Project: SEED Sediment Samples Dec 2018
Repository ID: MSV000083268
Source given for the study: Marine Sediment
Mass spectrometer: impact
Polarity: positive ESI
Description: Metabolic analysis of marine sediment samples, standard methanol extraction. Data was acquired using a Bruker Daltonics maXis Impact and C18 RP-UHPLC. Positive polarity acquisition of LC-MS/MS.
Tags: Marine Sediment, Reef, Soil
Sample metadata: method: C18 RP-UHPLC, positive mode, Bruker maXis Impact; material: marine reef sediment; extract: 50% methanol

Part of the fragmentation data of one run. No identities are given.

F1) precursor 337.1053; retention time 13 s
108.9618	10
126.9729	9
138.9735	15
144.9837	10
154.9672	13
155.9689	7
162.9936	12
172.9777	19
174.9753	4
182.9622	72
183.9631	18
184.9609	17
190.9887	26
191.9893	6
192.9849	6
200.9734	62
201.9759	20
202.9715	13
218.9835	100
219.9846	24
220.9811	24
332.9629	5

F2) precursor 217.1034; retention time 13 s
82.9838	10
84.9607	10
98.9775	31
108.9619	79
109.9628	10
116.9874	26
126.9718	71
127.9721	11
134.9986	16
138.9709	51
144.9829	53
154.9681	41
155.9682	7
156.9634	6
162.9936	100
163.9934	13
172.9791	32
181.0028	6
182.9621	42
183.9609	6
190.9886	61
200.9730	27

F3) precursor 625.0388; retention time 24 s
477.9903	5
540.0059	11
558.0159	4
622.0287	100
623.0319	18

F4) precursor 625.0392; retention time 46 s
477.9902	4
540.0065	11
558.0176	4
622.0287	100
623.0317	17

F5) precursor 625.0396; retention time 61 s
477.9903	4
540.0059	11
558.0182	4
622.0290	100
623.0317	18

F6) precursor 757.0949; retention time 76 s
136.0728	21
137.0780	4
644.0117	100
645.0127	17

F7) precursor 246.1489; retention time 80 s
96.0807	4
133.0654	6
136.0737	100
142.0697	12
151.0750	44
152.0374	13
160.0806	18
170.0483	20
188.0590	11
189.0633	3
206.0687	4

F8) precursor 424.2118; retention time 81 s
84.9611	5
152.0377	4
170.0481	4
188.0589	3
198.0438	93
199.0448	7
216.0543	100
217.0582	9
234.0657	38
265.1234	8
283.1332	7
301.1444	5
311.1287	36
312.1321	6
329.1386	13

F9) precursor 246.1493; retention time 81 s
96.0804	6
136.0734	100
142.0705	5
151.0752	16
160.0803	16
170.0480	11
188.0594	11
206.0706	4

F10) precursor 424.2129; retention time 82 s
84.9606	7
170.0484	7
188.0605	7
198.0435	86
199.0524	4
216.0544	100
217.0564	8
234.0649	41
235.0675	8
265.1248	12
283.1337	16
301.1431	12
311.1271	37
312.1349	5
329.1385	16

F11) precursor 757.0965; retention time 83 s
136.0714	17
602.0308	4
644.0099	100
645.0109	19
646.0329	4
731.9378	5

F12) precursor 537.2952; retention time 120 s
249.1579	8
250.1671	5
265.1231	5
283.1343	11
301.1461	16
302.1454	4
311.1275	100
312.1308	8
329.1416	51
330.1418	8
491.2913	15
492.2909	4

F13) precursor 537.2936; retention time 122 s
249.1546	11
265.1214	7
283.1313	18
301.1463	17
302.1487	4
311.1275	100
312.1321	18
329.1383	41
330.1425	11
491.2868	15

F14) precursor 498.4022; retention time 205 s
114.0898	12
209.1636	23
226.1924	11
227.1750	8
228.1599	12
322.2493	25
323.2537	8
339.2752	9
340.2603	10
435.3327	70
436.3334	21
437.3404	4
453.3430	100
454.3485	32
455.3497	5

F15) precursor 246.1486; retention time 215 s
148.0064	7
151.0815	7
155.0746	5
165.0335	10
166.0199	7
174.1035	8
183.1089	15
184.0270	8
187.0999	7
192.1191	8
193.0987	5
197.1230	7
201.1235	12
206.1238	7
210.1340	7
215.1316	14
219.1337	16
224.1422	6
228.1379	56
237.1435	100
238.1454	5
246.1490	38

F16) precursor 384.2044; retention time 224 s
89.0597	15
133.0844	12
384.2036	100

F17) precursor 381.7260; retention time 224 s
89.0603	64
133.0868	100
185.1147	57
251.0804	85
359.1793	61

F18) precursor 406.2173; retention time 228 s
403.2086	9
404.2099	7
406.2156	100

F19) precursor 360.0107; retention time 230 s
96.0816	40
211.1146	21
237.1433	72
243.1602	20
276.1759	22
284.6839	44
293.6884	100
294.1875	26
323.2093	22
341.2226	25
341.7281	30
350.2249	43
350.7304	46

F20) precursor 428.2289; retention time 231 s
221.1354	6
233.0672	6
425.2246	8
428.2306	100

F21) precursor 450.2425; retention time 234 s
89.0606	7
177.1170	4
240.1135	4
375.2011	4
447.2340	12
447.7447	4
448.7383	6
450.2439	100

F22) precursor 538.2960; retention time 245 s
89.0595	15
133.0837	7
535.8008	7
538.2927	100

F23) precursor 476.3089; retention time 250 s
475.3273	11
476.3087	100

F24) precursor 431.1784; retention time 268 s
124.9376	14
142.9467	1
185.1146	5
287.0630	13
288.0667	1
431.1780	100

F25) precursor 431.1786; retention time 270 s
124.9372	16
182.9776	1
185.1155	5
186.1150	1
287.0623	14
288.0648	2
429.1619	1
431.1779	100

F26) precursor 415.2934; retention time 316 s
415.1607	2
415.2018	12
415.2940	100

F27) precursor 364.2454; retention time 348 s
180.0975	3
210.1066	3
249.1795	2
295.2248	3
364.2458	100

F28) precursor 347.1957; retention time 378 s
73.0662	5
104.9696	15
109.1019	7
153.0906	8
171.0981	60
235.0691	100
236.0764	9
347.1921	8

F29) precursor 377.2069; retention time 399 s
80.9489	5
141.0880	8
146.9827	24
221.0542	23
277.1170	46
318.2393	56
319.2364	4
321.1440	28
322.1459	8
334.2057	14
352.2200	10
370.2323	7
377.2061	100

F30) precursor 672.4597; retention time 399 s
262.9188	3
277.1152	13
318.2410	85
319.2449	17
320.2544	3
321.1461	3
377.2072	100
378.2082	18
